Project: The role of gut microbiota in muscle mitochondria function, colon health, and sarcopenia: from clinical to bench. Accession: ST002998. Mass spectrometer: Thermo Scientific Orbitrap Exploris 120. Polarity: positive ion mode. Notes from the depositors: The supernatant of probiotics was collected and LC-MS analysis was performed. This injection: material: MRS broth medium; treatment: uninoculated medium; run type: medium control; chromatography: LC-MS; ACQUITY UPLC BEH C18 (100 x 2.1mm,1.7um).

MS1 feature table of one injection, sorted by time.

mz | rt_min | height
539.5 | 3.47 | 1.4e6
592.0 | 3.47 | 1.4e6
527.5 | 3.47 | 1.4e6
721.0 | 3.47 | 1.4e6
556.5 | 3.47 | 1.4e6
145.0 | 3.47 | 1.3e6
785.5 | 3.47 | 1.2e6
638.5 | 3.47 | 1.2e6
733.0 | 3.47 | 1.2e6
639.0 | 3.47 | 1.1e6
909.0 | 3.47 | 1.1e6
633.5 | 3.47 | 1.1e6
896.5 | 3.47 | 1.0e6
838.5 | 3.47 | 1.0e6
984.1 | 3.47 | 9.4e5
685.9 | 3.47 | 9.3e5
674.5 | 3.47 | 9.3e5
756.4 | 3.47 | 9.2e5
990.5 | 3.47 | 8.5e5
931.9 | 3.47 | 8.5e5
879.5 | 3.47 | 8.3e5
849.9 | 3.47 | 7.9e5
715.5 | 3.47 | 7.9e5
603.9 | 3.47 | 7.5e5
920.5 | 3.47 | 6.1e5
120.1 | 3.48 | 4.8e6
333.0 | 3.48 | 2.7e6
797.5 | 3.48 | 1.1e6
699.3 | 3.48 | 8.1e5
661.0 | 3.48 | 8.1e5
809.4 | 3.48 | 6.4e5
456.0 | 3.48 | 5.8e5
562.9 | 3.49 | 2.7e6
480.9 | 3.49 | 2.6e6
497.0 | 3.49 | 2.5e6
415.0 | 3.49 | 1.8e6
668.9 | 3.49 | 8.2e5
832.9 | 3.49 | 8.0e5
603.0 | 3.49 | 6.8e5
750.9 | 3.49 | 6.6e5
250.9 | 3.50 | 3.3e6
398.9 | 3.50 | 2.4e6
598.3 | 3.50 | 2.2e6
200.1 | 3.50 | 1.9e6
680.3 | 3.50 | 1.3e6
211.0 | 3.50 | 1.1e6
372.2 | 3.50 | 7.4e5
586.9 | 3.50 | 6.6e5
438.9 | 3.50 | 6.2e5
392.0 | 3.50 | 5.8e5
177.0 | 3.50 | 5.5e5
125.0 | 3.51 | 2.5e6
316.9 | 3.51 | 1.6e6
345.2 | 3.51 | 8.0e5
265.1 | 3.52 | 5.0e6
389.2 | 3.52 | 3.5e6
234.9 | 3.52 | 1.4e6
197.1 | 3.52 | 1.2e6
274.9 | 3.52 | 9.1e5
310.2 | 3.52 | 8.4e5
220.1 | 3.52 | 5.6e5
304.2 | 3.52 | 5.3e5
168.9 | 3.52 | 5.2e5
199.1 | 3.53 | 1.5e6
282.2 | 3.53 | 1.4e6
198.1 | 3.53 | 7.1e5
336.1 | 3.53 | 6.0e5
536.2 | 3.53 | 5.5e5
525.2 | 3.53 | 5.2e5
260.2 | 3.55 | 7.2e6
227.1 | 3.55 | 1.7e6
181.1 | 3.55 | 7.8e5
296.2 | 3.55 | 5.8e5
144.1 | 3.56 | 2.4e6
283.1 | 3.56 | 1.7e6
263.1 | 3.56 | 1.6e6
234.1 | 3.56 | 9.7e5
549.2 | 3.56 | 8.4e5
256.1 | 3.56 | 7.2e5
592.3 | 3.56 | 6.2e5
348.1 | 3.57 | 4.1e6
182.1 | 3.57 | 3.2e6
430.2 | 3.57 | 3.1e6
314.1 | 3.57 | 3.0e6
388.2 | 3.57 | 2.2e6
292.1 | 3.57 | 1.7e6
561.3 | 3.57 | 1.5e6
744.4 | 3.57 | 6.7e5
223.1 | 3.57 | 6.6e5
559.3 | 3.57 | 6.5e5
301.1 | 3.58 | 3.3e6
323.1 | 3.58 | 2.1e6
76.0 | 3.58 | 1.9e6
479.2 | 3.58 | 1.7e6
266.1 | 3.58 | 1.4e6
307.1 | 3.58 | 1.2e6
611.3 | 3.58 | 8.2e5
308.1 | 3.58 | 8.1e5
901.4 | 3.58 | 7.1e5
457.2 | 3.58 | 7.1e5
